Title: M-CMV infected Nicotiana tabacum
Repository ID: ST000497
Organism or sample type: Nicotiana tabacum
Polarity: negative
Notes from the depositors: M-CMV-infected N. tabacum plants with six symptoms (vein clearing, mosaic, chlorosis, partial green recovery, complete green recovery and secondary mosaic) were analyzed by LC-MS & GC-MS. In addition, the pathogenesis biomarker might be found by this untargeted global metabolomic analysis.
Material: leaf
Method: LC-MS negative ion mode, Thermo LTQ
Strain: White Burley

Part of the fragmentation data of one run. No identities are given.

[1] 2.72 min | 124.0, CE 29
59.8/2.1
61.8/100.0
79.6/75.8
103.8/6.1
104.9/12.2
105.8/4.1
123.8/27.4

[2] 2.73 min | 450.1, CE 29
330.1/3.9
332.2/68.9
333.3/11.8
342.1/4.0
360.1/22.9
361.2/3.6
372.0/7.4
432.1/100.0
433.2/21.1

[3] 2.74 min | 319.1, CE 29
137.9/100.0
138.9/2.9
139.9/2.7
182.0/39.4
183.0/10.5
184.0/71.5
185.1/3.1
257.2/7.1
275.1/7.4
301.0/9.8

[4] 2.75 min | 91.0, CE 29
89.8/16.1
90.7/100.0

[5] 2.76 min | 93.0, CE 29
91.9/8.5
92.9/100.0

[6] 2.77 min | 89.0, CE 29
87.8/21.7
88.7/100.0

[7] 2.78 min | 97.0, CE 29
52.8/3.2
96.7/100.0

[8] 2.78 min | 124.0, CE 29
59.9/3.9
61.7/100.0
79.5/84.7
90.7/2.8
91.8/2.3
92.9/2.8
103.7/8.5
104.8/10.2
105.8/2.4
123.8/24.0

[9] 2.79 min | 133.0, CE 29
60.0/0.5
114.7/7.5
118.9/0.7
132.8/100.0

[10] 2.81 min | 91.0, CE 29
89.9/16.3
90.8/100.0

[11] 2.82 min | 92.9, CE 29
60.0/0.3
62.1/0.1
73.1/0.4
92.7/100.0

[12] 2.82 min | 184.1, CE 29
88.8/47.0
91.7/19.3
120.8/24.6
138.8/41.1
139.9/22.6
141.0/22.2
146.1/21.9
146.8/24.6
164.9/92.8
166.0/100.0
